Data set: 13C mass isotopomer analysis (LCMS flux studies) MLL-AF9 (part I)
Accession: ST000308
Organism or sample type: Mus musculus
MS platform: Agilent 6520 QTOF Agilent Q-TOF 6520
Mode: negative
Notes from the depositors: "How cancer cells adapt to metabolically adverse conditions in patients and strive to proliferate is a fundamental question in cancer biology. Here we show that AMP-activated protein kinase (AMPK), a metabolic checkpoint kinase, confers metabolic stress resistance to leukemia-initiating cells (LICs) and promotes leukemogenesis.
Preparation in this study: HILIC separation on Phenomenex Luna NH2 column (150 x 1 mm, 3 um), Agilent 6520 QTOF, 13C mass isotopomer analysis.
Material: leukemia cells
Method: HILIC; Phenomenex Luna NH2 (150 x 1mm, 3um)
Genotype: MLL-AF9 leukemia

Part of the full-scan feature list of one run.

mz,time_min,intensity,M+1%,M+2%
639.207,1.18,1.6e3,-,-
671.604,1.18,1.2e3,-,-
327.031,1.23,3.4e3,-,-
407.158,1.23,1.5e3,-,-
758.494,1.25,1.3e3,-,-
257.926,1.26,1.9e3,-,-
215.033,1.26,1.5e3,-,-
445.227,1.28,1.3e3,-,-
860.638,1.30,1.3e3,-,-
824.626,1.31,1.6e3,-,-
465.154,1.36,4.6e3,-,-
634.502,1.36,2.8e3,-,-
393.279,1.36,1.6e3,-,-
778.574,1.36,1.5e3,56,-
829.285,1.38,2.6e3,-,-
831.284,1.38,1.6e3,-,-
758.484,1.38,1.2e3,-,-
389.306,1.40,1.9e3,31,-
769.562,1.41,1.7e3,-,-
777.562,1.41,1.5e3,-,-
655.527,1.43,2.1e3,-,-
667.593,1.43,1.3e3,-,-
465.148,1.45,4.3e3,-,-
656.566,1.45,2.7e3,-,-
703.529,1.45,1.6e3,-,-
581.079,1.45,1.4e3,-,-
792.587,1.46,3.4e3,54,-
727.545,1.46,2.7e3,-,-
652.542,1.46,2.6e3,-,-
443.234,1.46,2.0e3,-,-
794.562,1.46,1.5e3,-,-
674.509,1.46,1.4e3,-,-
580.077,1.46,1.2e3,-,-
599.230,1.48,3.0e3,50,-
670.604,1.48,2.7e3,-,-
653.538,1.48,2.0e3,-,-
643.593,1.48,1.5e3,-,-
752.551,1.50,4.6e3,28,-
679.519,1.50,3.8e3,-,-
599.525,1.50,2.9e3,-,-
